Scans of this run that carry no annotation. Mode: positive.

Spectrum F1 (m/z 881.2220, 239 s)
148.0808	135
191.1135	172
191.1327	201
223.0118	340
225.0104	176
251.0095	148
288.9288	148
301.2017	229
337.7024	209
415.4542	184
437.3871	143
438.6617	119
441.1205	1000
442.1260	340
443.1213	180
444.1310	164
444.1689	176
460.0464	197
463.1011	188
465.0975	168
468.8565	119
485.0749	258
498.8062	168
517.6639	148
552.0011	152
579.1108	164
602.8662	123
611.0049	135
656.7069	139
666.6543	143
675.7914	201
677.9558	164
718.6486	143
771.0966	184
782.0339	131
848.7061	148

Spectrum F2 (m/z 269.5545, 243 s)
103.0610	281
109.0988	240
115.0592	219
132.0638	209
133.0523	148
143.0454	219
144.0565	128
146.0701	51
160.0511	296
177.0099	56
181.9453	194
184.0102	184
184.0507	179
189.0169	163
192.0306	97
193.9883	179
195.0267	398
197.0195	194
206.9608	214
223.0180	1000
224.0201	158
225.0155	740
226.0025	189
238.0095	271
249.1290	204
258.0418	224
259.0395	199
261.9724	112
267.0544	163

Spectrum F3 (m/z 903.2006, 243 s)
108.1010	142
333.2620	129
334.9646	120
337.9911	159
345.9927	126
390.3917	142
412.7039	91
418.8400	126
429.0067	94
463.1076	1000
464.1155	133
465.0542	100
465.0995	155
466.1195	84
485.0949	71
486.0905	97
487.0783	113
559.9127	68
569.6326	175
569.8321	45
590.1254	58
603.9119	68
671.8438	97
689.1323	129
745.7468	110
747.9769	65
761.9874	100
770.9468	104
818.8626	78
822.9741	91
825.7398	74
857.1569	84

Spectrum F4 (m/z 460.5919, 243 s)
121.0655	1000
127.0428	594
133.9791	250
143.1454	594
177.1052	375
191.1311	797
212.0918	531
241.0467	672
253.9300	422
259.0523	938
266.8690	453
279.9197	656
286.9138	781
306.2761	250
313.1870	750
331.2159	422
357.2333	547
385.2415	391
429.8439	78
453.0716	625

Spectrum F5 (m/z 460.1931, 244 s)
106.0439	271
121.0653	1000
121.1518	79
122.0667	371
131.0738	258
149.8441	232
155.0686	99
164.9107	258
185.9863	166
193.1657	358
240.0341	285
250.8911	219
258.0472	331
280.9795	126
302.3353	232
315.0457	232
325.8586	225
350.9003	298
358.0461	179
428.1370	99

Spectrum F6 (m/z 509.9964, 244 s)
131.0031	537
196.8958	241
225.0220	352
252.9223	685
253.1027	815
259.1098	574
265.0091	241
269.1137	722
272.8356	574
297.1151	815
348.8750	185
422.1823	1000
426.0393	685

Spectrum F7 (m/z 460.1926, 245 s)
121.0646	1000
122.0709	320
122.8358	74
179.9533	125
181.0738	125
189.0525	162
211.0929	132
215.0673	114
227.0539	103
235.7885	37
266.8788	169
290.9348	121
343.8304	107
348.2769	40
356.8309	114

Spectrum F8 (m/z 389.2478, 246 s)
95.0921	473
129.0695	286
149.0219	455
229.1129	295
240.9509	286
282.8912	375
327.7964	45
383.7663	402
387.2364	232
387.4675	179
389.2521	1000

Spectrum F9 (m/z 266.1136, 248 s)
98.0556	890
99.0678	1000
135.9933	402
138.9840	463
146.0242	598
148.9855	646
155.0811	500
156.9902	537
162.9767	451
168.9714	342
203.1419	537
205.1353	805
217.0813	232
239.0670	451
247.0829	963
250.1133	659
256.0531	500
258.0827	378

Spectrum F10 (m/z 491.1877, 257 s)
119.0665	259
130.0647	1000
130.0822	319
146.0555	267
147.0610	362
159.0921	276
160.0903	328
170.0595	345
188.0694	595
197.0857	345
200.0671	440
217.0829	319
222.9131	259
223.0993	388
241.0955	776
242.0983	483
247.9521	284
250.9825	319
278.1707	241
287.1044	267
308.8659	379
462.1526	284
485.3752	207

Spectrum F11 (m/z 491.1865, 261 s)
102.0668	314
103.0463	150
113.0570	177
117.0211	208
118.0698	208
130.0659	982
142.0688	212
144.0827	155
146.0620	456
147.0726	177
159.0942	1000
170.0587	766
187.1228	173
188.0169	133
188.0726	880
189.0735	243
197.0760	195
200.1152	270
213.1076	203
216.8985	133
222.8956	257
223.0853	221
232.1386	146
233.0705	146
241.0976	810
242.0955	190
255.1432	168
265.0969	168
269.0964	230
287.0845	173
287.0927	168
288.1026	195
292.9010	146
361.9551	164
376.8114	181
454.0129	155

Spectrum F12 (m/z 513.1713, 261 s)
122.0189	128
170.0546	394
227.0721	330
259.0909	170
259.9406	638
265.0969	404
301.1429	447
309.8885	575
317.0417	319
327.0852	1000
328.1012	404
339.8307	202
370.8852	277
376.9776	319
390.8837	266
392.7984	351
417.4444	840
458.0719	255
493.2167	404

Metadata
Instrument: maXis
Sample: method: Bruker maXis qTOF, positive ESI, C18 reversed phase LC-MS/MS; material: natural product library compound MLS001162685; run type: standard
Dataset: NIH Natural Products Library
Accession: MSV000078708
